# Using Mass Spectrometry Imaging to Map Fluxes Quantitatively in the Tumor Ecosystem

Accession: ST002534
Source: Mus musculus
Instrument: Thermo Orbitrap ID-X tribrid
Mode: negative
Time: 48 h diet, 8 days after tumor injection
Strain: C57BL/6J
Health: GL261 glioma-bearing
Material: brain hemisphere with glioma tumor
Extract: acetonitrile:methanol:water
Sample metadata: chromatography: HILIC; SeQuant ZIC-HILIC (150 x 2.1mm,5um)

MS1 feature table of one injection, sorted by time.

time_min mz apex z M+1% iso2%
13.86 356.832 2.5e3 - - -
13.86 74.025 2.4e3 - - -
13.86 116.035 2.0e3 - - -
13.86 93.009 2.0e3 - - -
13.86 94.001 1.8e3 - - -
13.86 602.796 1.8e3 - - -
13.86 100.040 1.8e3 - - -
13.89 95.980 7.3e3 - - -
13.89 87.009 5.3e3 - - -
13.89 158.950 4.3e3 - - -
13.89 204.913 4.3e3 - - -
13.89 75.009 2.9e3 - - -
13.89 252.905 2.5e3 - - -
13.89 96.009 2.4e3 - - -
13.89 117.019 2.1e3 - - -
13.89 272.879 2.0e3 - - -
13.89 87.045 1.8e3 - - -
13.93 103.039 3.4e4 - - -
13.93 234.936 3.1e4 - - -
13.93 94.993 1.9e4 - - -
13.93 191.020 1.1e4 - - -
13.93 410.859 8.4e3 - - -
13.93 133.014 6.9e3 - - -
13.93 432.840 5.1e3 - - -
13.93 90.971 4.9e3 - - -
13.93 274.887 4.5e3 - - -
13.93 564.840 3.9e3 - - -
13.93 586.822 3.2e3 - - -
13.93 118.009 2.0e3 - - -
13.93 244.906 1.8e3 - - -
13.96 116.928 1.2e4 - - -
13.96 90.028 9.0e3 - - -
13.96 99.020 4.1e3 - - -
13.96 166.957 3.3e3 - - -
13.96 154.947 2.5e3 - - -
13.96 179.056 2.0e3 - - -
14.00 122.967 2.5e3 - - -
14.00 88.988 2.0e3 - - -
14.00 200.953 2.0e3 - - -
14.00 94.001 1.8e3 - - -
14.03 191.020 1.3e4 - - -
14.03 178.051 4.0e3 - - -
14.03 124.040 2.4e3 - - -
14.03 99.926 2.0e3 - - -
14.06 95.980 6.8e3 - - -
14.06 87.009 5.6e3 - - -
14.06 138.935 3.6e3 - - -
14.06 157.949 2.9e3 - - -
14.06 74.025 2.3e3 - - -
14.06 96.009 2.2e3 - - -
14.06 142.051 2.0e3 - - -
14.10 94.993 2.4e4 - - -
14.10 194.906 9.5e3 - - -
14.10 173.495 5.4e3 - - -
14.10 98.025 4.8e3 - - -
14.10 75.009 3.2e3 - - -
14.10 80.965 2.8e3 - - -
14.10 115.040 1.8e3 - - -
14.13 76.970 3.6e4 - - -
14.13 88.040 7.5e3 - - -
14.13 102.056 3.1e3 - - -
14.13 418.843 2.6e3 - - -
14.13 154.960 2.5e3 - - -
14.13 97.041 2.2e3 - - -
14.13 96.960 1.9e3 - - -
14.13 179.056 1.8e3 - - -
14.16 166.054 6.8e3 1 9 -
14.16 83.025 6.3e3 - - -
14.16 90.971 6.1e3 - - -
14.16 94.991 5.1e3 - - -
14.16 91.040 4.3e3 - - -
14.16 272.883 4.2e3 - - -
14.16 117.929 4.0e3 - - -
14.16 195.906 3.9e3 - - -
14.16 172.958 3.4e3 - - -
14.16 148.040 3.4e3 - - -
14.16 75.962 3.2e3 - - -
14.16 351.311 3.0e3 - - -
14.16 245.879 2.5e3 - - -
14.16 218.921 2.5e3 - - -
14.16 192.911 2.1e3 - - -
14.20 94.980 2.8e4 - - -
14.20 89.024 1.5e4 - - -
14.20 92.025 4.3e3 - - -
14.20 162.982 2.9e3 - - -
14.23 76.969 7.0e3 - - -
14.23 93.000 6.3e3 - - -
14.23 350.914 4.4e3 - - -
14.23 98.025 4.3e3 - - -
14.23 216.922 3.5e3 - - -
14.23 234.932 2.7e3 - - -
14.26 133.014 6.8e3 - - -
14.29 95.980 7.6e3 - - -
14.29 93.019 5.7e3 - - -
14.29 173.496 5.3e3 - - -
14.29 96.977 5.2e3 - - -
14.29 148.040 3.1e3 - - -
14.29 116.072 2.5e3 - - -
14.29 116.035 2.2e3 - - -
14.33 94.993 2.6e4 - - -
14.33 87.009 6.4e3 - - -
14.33 572.824 3.0e3 - - -
14.33 96.960 2.6e3 - - -
14.33 115.040 2.3e3 - - -
14.33 113.036 1.8e3 - - -
14.36 107.934 4.8e3 - - -
14.36 125.900 4.1e3 - - -
14.36 80.965 2.8e3 - - -
14.36 494.844 2.3e3 - - -
14.39 191.020 1.5e4 - - -
14.39 91.031 6.4e3 - - -
14.39 118.009 2.8e3 - - -
14.39 162.982 2.1e3 - - -
14.43 92.034 2.8e4 - - -
14.43 166.054 7.8e3 - - -
14.43 138.935 3.5e3 - - -
14.43 166.957 3.2e3 - - -
14.43 100.040 1.8e3 - - -
14.46 92.022 9.4e3 - - -
14.46 144.975 6.5e3 - - -
14.46 83.025 6.3e3 - - -
14.46 157.123 5.1e3 1 15 -
14.46 105.044 2.1e3 - - -
14.46 236.920 2.0e3 - - -
14.49 76.970 3.3e4 - - -
14.49 88.040 6.6e3 - - -
14.49 134.047 4.7e3 - - -
14.49 91.040 4.2e3 - - -
14.49 154.960 3.1e3 - - -
14.49 549.849 2.5e3 - - -
14.49 96.009 2.3e3 - - -
14.52 214.937 1.2e4 1 16 16
14.52 166.054 7.5e3 - - -
14.52 93.019 6.0e3 - - -
14.52 75.962 4.4e3 - - -
14.52 85.030 4.2e3 - - -
14.52 124.040 2.8e3 - - -
14.52 594.807 2.2e3 - - -
14.52 390.878 2.1e3 - - -
14.52 94.001 2.1e3 - - -
14.52 143.108 2.0e3 - - -
14.56 548.867 1.2e4 - - -
14.56 526.885 1.1e4 - - -
14.56 87.009 6.0e3 - - -
14.56 125.900 5.2e3 - - -
14.56 572.811 3.9e3 - - -
14.56 372.890 3.8e3 - - -
14.56 135.045 2.8e3 - - -
14.56 127.897 2.2e3 - - -
14.56 88.988 2.2e3 - - -
14.56 117.019 2.1e3 - - -
14.56 492.849 1.8e3 - - -
14.59 92.025 4.3e3 - - -
14.59 130.087 3.4e3 - - -
14.59 160.949 2.7e3 - - -
14.59 120.972 2.4e3 - - -
14.59 142.051 2.1e3 - - -
14.59 200.953 2.0e3 - - -
14.62 195.906 5.2e3 - - -
14.62 98.025 4.9e3 - - -
14.62 116.959 2.8e3 - - -
14.62 116.035 2.1e3 - - -
14.62 87.003 2.0e3 - - -
14.65 107.934 4.7e3 - - -
14.65 93.009 2.2e3 - - -
14.69 91.021 3.4e4 - - -
14.69 86.975 1.5e4 - - -
14.72 144.975 6.0e3 - - -
14.72 97.041 1.8e3 - - -
14.75 93.000 7.5e3 - - -
14.75 93.009 2.1e3 - - -
14.75 82.030 2.0e3 - - -
14.79 196.936 7.1e3 - - -
14.79 234.920 6.4e3 - - -
14.79 107.934 5.5e3 - - -
14.79 216.922 3.1e3 - - -
14.79 350.911 2.3e3 - - -
14.79 74.025 2.2e3 - - -
14.79 127.897 2.1e3 - - -
14.82 570.848 6.7e3 - - -
14.82 115.040 1.8e3 - - -
14.82 87.003 1.8e3 - - -
14.85 92.034 3.1e4 - - -
14.85 374.879 1.3e4 - - -
14.85 88.040 6.7e3 - - -
14.85 173.496 5.0e3 - - -
14.85 91.040 4.1e3 - - -
14.85 135.045 2.5e3 - - -
14.85 162.982 2.4e3 - - -
14.85 560.839 2.4e3 - - -
14.85 117.019 1.9e3 - - -
14.85 74.994 1.8e3 - - -
14.88 91.031 6.5e3 - - -
14.88 166.054 6.3e3 - - -
14.88 98.025 4.7e3 - - -
14.88 75.962 4.3e3 - - -
14.88 75.009 3.9e3 - - -
14.88 80.965 2.9e3 - - -
14.88 94.001 2.3e3 - - -
14.88 87.045 2.2e3 - - -
